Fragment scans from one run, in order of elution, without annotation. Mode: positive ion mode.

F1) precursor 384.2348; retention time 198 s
102.066 <999>
133.087 <705>
177.111 <480>
181.051 <488>
185.058 <488>
199.129 <906>
222.139 <503>
299.032 <465>
332.148 <488>
363.151 <472>

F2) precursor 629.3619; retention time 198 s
103.020 <392>
147.047 <798>
147.082 <220>
159.111 <343>
191.073 <999>
297.164 <225>
307.971 <309>
451.043 <255>
466.407 <260>
481.893 <269>

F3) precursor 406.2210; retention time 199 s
144.085 <108>
156.988 <95>
161.077 <110>
232.122 <186>
305.961 <89>
376.655 <100>
386.179 <93>
403.706 <162>
404.211 <89>
406.216 <999>

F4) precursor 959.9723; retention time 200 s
305.126 <234>
368.127 <240>
427.859 <259>
456.202 <364>
540.762 <197>
589.714 <278>
608.156 <253>
782.988 <271>
957.959 <216>
959.959 <999>

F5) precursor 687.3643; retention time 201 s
400.163 <191>
475.948 <180>
493.422 <203>
528.118 <187>
557.268 <180>
559.646 <242>
659.248 <230>
684.310 <269>
685.346 <199>
687.358 <999>

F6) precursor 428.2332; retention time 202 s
210.120 <68>
232.126 <106>
334.123 <57>
407.681 <57>
417.266 <55>
417.752 <99>
425.722 <73>
426.203 <85>
426.730 <59>
428.231 <999>

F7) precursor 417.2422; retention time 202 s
89.060 <549>
188.103 <586>
215.905 <370>
233.079 <999>
254.138 <376>
276.159 <715>
287.150 <401>
301.027 <395>
396.166 <382>
410.260 <426>

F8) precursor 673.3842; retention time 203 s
103.021 <419>
147.047 <999>
189.092 <246>
191.083 <256>
233.075 <235>
535.249 <267>
543.434 <251>
592.011 <277>
631.357 <241>
671.397 <288>

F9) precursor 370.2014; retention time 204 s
79.001 <488>
103.021 <648>
111.071 <473>
133.089 <724>
147.044 <732>
189.093 <579>
221.138 <534>
225.884 <503>
238.124 <999>
254.145 <473>

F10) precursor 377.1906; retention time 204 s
89.060 <159>
161.052 <161>
162.100 <159>
177.112 <366>
188.102 <287>
195.090 <159>
239.123 <164>
326.177 <164>
348.686 <172>
377.187 <999>

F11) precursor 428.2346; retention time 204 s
89.058 <313>
102.068 <198>
117.091 <190>
133.085 <334>
155.096 <212>
177.113 <442>
398.176 <352>
407.212 <183>
407.686 <183>
428.230 <999>

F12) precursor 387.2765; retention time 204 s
181.046 <189>
189.111 <185>
205.132 <999>
206.132 <337>
208.147 <180>
338.903 <189>
357.115 <197>
367.152 <217>
376.999 <193>
385.145 <289>

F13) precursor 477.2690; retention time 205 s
84.963 <101>
86.096 <135>
155.110 <103>
225.086 <115>
230.109 <114>
297.149 <148>
474.270 <108>
474.928 <197>
475.257 <190>
477.269 <999>

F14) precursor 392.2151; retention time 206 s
124.082 <999>
133.085 <714>
147.047 <907>
161.092 <940>
177.112 <730>
183.107 <890>
189.091 <923>
191.073 <991>
238.123 <747>
277.148 <915>

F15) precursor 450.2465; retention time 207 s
102.067 <459>
177.111 <532>
219.123 <467>
221.138 <459>
262.136 <580>
289.088 <459>
420.187 <637>
430.212 <467>
435.206 <500>
450.242 <999>

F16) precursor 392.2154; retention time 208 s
97.038 <601>
139.080 <566>
145.069 <955>
146.098 <592>
147.049 <866>
173.072 <575>
189.094 <778>
191.075 <690>
192.082 <575>
216.109 <999>

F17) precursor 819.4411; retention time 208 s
185.072 <52>
205.131 <48>
233.078 <48>
273.123 <57>
403.097 <45>
635.993 <64>
659.668 <47>
817.499 <48>
817.618 <58>
819.438 <999>

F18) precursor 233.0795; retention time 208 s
135.059 <202>
174.927 <236>
182.989 <281>
216.944 <84>
217.031 <196>
233.078 <999>

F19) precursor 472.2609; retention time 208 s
86.098 <292>
87.049 <100>
102.068 <102>
171.103 <113>
176.074 <153>
430.237 <118>
446.548 <124>
452.218 <111>
470.250 <234>
472.257 <999>

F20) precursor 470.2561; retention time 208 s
86.095 <999>
146.090 <763>
155.098 <805>
172.808 <819>
177.115 <971>
199.088 <736>
336.870 <846>
394.234 <791>
447.212 <763>
455.248 <833>

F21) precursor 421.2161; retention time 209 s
155.100 <64>
166.090 <58>
177.110 <66>
221.137 <78>
230.000 <56>
233.148 <66>
272.145 <63>
392.220 <102>
404.852 <62>
421.214 <999>

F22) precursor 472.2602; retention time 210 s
133.062 <735>
133.085 <749>
133.101 <694>
135.068 <763>
146.093 <804>
233.133 <832>
420.205 <708>
445.749 <818>
451.706 <999>
470.260 <804>

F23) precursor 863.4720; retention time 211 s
235.093 <88>
247.937 <74>
306.160 <69>
537.940 <84>
636.641 <89>
799.302 <69>
807.052 <88>
861.452 <69>
861.492 <84>
863.465 <999>

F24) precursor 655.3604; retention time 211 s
97.060 <118>
102.056 <122>
177.112 <230>
195.132 <127>
239.146 <115>
379.003 <127>
571.823 <122>
652.368 <152>
652.859 <130>
655.354 <999>

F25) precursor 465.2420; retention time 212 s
210.112 <34>
254.142 <34>
436.747 <37>
449.889 <56>
456.227 <38>
462.238 <64>
462.736 <38>
463.229 <35>
463.717 <43>
465.240 <999>

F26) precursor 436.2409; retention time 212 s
111.069 <406>
131.067 <400>
147.045 <999>
148.048 <533>
160.056 <406>
182.085 <413>
217.105 <473>
238.119 <786>
248.119 <500>
436.236 <440>

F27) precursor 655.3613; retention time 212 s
175.093 <152>
203.142 <166>
241.132 <158>
265.162 <135>
425.851 <138>
426.746 <144>
571.200 <152>
597.186 <132>
611.374 <144>
655.355 <999>

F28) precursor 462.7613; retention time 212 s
166.089 <651>
177.111 <976>
210.117 <697>
263.801 <697>
322.270 <662>
328.166 <813>
391.164 <837>
436.229 <929>
440.738 <790>
460.260 <999>

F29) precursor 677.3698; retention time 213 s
216.077 <204>
232.141 <223>
356.097 <215>
371.199 <192>
404.228 <200>
525.786 <192>
655.863 <200>
666.399 <204>
674.349 <341>
677.361 <999>

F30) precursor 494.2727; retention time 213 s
89.061 <344>
102.068 <754>
177.118 <999>
221.144 <357>
262.072 <344>
457.240 <430>
464.730 <390>
473.220 <509>
474.246 <370>
494.272 <331>

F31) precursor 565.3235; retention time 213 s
248.131 <56>
419.835 <54>
462.939 <56>
483.572 <54>
496.250 <56>
497.442 <58>
523.267 <103>
546.257 <65>
561.959 <83>
565.322 <999>

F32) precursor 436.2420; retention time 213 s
133.085 <719>
155.095 <386>
161.089 <447>
191.075 <999>
216.108 <484>
217.095 <515>
248.108 <575>
260.126 <462>
357.367 <416>
431.224 <439>

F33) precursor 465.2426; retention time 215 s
117.063 <193>
136.073 <189>
177.113 <207>
221.102 <178>
260.105 <203>
289.010 <178>
371.455 <178>
404.276 <236>
458.760 <200>
465.239 <999>

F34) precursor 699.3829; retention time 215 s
131.069 <944>
133.083 <795>
181.055 <795>
305.165 <907>
443.104 <833>
461.118 <999>
590.545 <999>
668.884 <944>
677.403 <888>
696.883 <851>

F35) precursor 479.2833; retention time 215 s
89.064 <830>
102.064 <423>
118.046 <430>
147.045 <838>
177.114 <453>
232.129 <476>
347.717 <423>
421.993 <423>
459.215 <438>
479.282 <999>

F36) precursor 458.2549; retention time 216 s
103.039 <396>
139.075 <999>
155.100 <413>
203.099 <454>
232.107 <462>
261.126 <429>
283.180 <405>
305.154 <396>
315.864 <388>
415.149 <421>

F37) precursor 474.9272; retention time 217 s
86.095 <855>
124.075 <431>
133.082 <416>
147.051 <666>
177.125 <999>
199.125 <447>
239.150 <447>
455.213 <484>
473.190 <772>
474.922 <492>

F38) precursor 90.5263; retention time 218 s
79.019 <351>
88.023 <999>
90.523 <354>

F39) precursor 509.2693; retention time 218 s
133.085 <98>
144.080 <96>
210.120 <106>
238.115 <94>
239.110 <96>
269.131 <96>
271.158 <101>
474.921 <99>
480.263 <161>
509.265 <999>

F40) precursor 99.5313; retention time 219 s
79.017 <335>
88.023 <999>
89.019 <341>
97.025 <832>

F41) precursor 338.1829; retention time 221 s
117.095 <650>
193.053 <650>
233.069 <587>
249.093 <603>
251.106 <999>
285.870 <666>
286.136 <825>
290.899 <841>
291.110 <809>
312.933 <587>

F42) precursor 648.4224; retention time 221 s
131.112 <999>
133.082 <758>
263.125 <999>
283.176 <758>
384.777 <999>
406.000 <809>
482.797 <930>
494.094 <792>
568.293 <947>
611.334 <965>

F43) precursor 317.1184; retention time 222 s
98.975 <999>
133.039 <593>
151.101 <581>
185.038 <639>
205.130 <558>
215.023 <534>
234.126 <511>
250.958 <686>
260.101 <628>
264.113 <604>

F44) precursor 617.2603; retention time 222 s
133.085 <359>
243.128 <261>
320.184 <256>
351.137 <221>
445.304 <290>
469.677 <246>
566.129 <271>
605.304 <241>
614.262 <226>
617.253 <999>

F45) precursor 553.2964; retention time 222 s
89.063 <865>
133.087 <805>
371.202 <850>
424.152 <790>
476.104 <850>
517.802 <835>
525.292 <820>
525.798 <999>
537.293 <865>
545.614 <835>

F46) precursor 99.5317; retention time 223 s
79.021 <474>
87.004 <491>
88.022 <542>
96.015 <584>
97.029 <999>

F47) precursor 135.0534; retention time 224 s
97.991 <92>
117.960 <87>
132.959 <71>
132.982 <108>
135.053 <999>

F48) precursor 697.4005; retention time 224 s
177.104 <101>
201.168 <78>
383.254 <82>
549.646 <78>
563.459 <101>
617.521 <82>
655.342 <106>
695.323 <97>
695.359 <95>
697.398 <999>

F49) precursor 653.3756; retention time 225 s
164.939 <221>
310.907 <231>
371.950 <216>
517.274 <276>
537.092 <261>
582.607 <246>
637.760 <221>
648.306 <231>
650.358 <246>
653.376 <999>

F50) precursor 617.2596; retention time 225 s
177.112 <333>
253.090 <356>
318.869 <371>
334.083 <340>
347.061 <363>
363.851 <333>
381.123 <424>
525.257 <431>
615.383 <469>
617.255 <999>

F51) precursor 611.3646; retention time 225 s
247.133 <148>
273.887 <161>
343.233 <112>
347.161 <140>
383.266 <115>
395.237 <107>
467.839 <126>
483.550 <145>
591.314 <164>
611.358 <999>

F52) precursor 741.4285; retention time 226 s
235.123 <143>
365.793 <140>
409.129 <165>
430.064 <146>
437.782 <169>
642.793 <140>
667.337 <162>
700.372 <204>
704.695 <146>
741.421 <999>

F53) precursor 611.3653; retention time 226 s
89.061 <226>
168.106 <294>
193.068 <247>
201.131 <231>
250.037 <252>
359.242 <273>
448.205 <231>
582.641 <305>
599.316 <247>
611.360 <999>

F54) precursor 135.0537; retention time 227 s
85.869 <77>
135.055 <999>

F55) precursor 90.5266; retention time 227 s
78.940 <241>
79.018 <485>
88.021 <999>
89.025 <204>

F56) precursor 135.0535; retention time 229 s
82.964 <82>
106.861 <121>
106.979 <116>
124.972 <45>
135.052 <999>

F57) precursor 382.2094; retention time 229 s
89.063 <323>
124.082 <390>
135.052 <286>
153.083 <366>
154.092 <347>
155.101 <390>
166.093 <286>
210.114 <353>
294.992 <305>
382.206 <999>

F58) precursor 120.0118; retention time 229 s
78.982 <382>
93.896 <345>
96.991 <338>
101.950 <206>
102.014 <154>
120.012 <999>

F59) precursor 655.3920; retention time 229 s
181.050 <403>
182.056 <257>
229.027 <215>
360.120 <238>
362.790 <252>
396.112 <247>
548.761 <211>
591.073 <206>
653.344 <247>
655.387 <999>

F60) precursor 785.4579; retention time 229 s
195.104 <125>
448.795 <160>
492.077 <183>
599.959 <157>
713.667 <166>
721.109 <131>
743.386 <128>
744.436 <131>
754.695 <173>
785.452 <999>

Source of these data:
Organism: Homo sapiens
Mass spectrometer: maXis
Run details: material: hand skin swab; clinical group: healthy; extract: ethanol-water (1:1); method: C18 reverse phase, ESI positive, maXis
Study: Trace detection of skin molecules on objects Volunteers 1-11 MS/MS Data
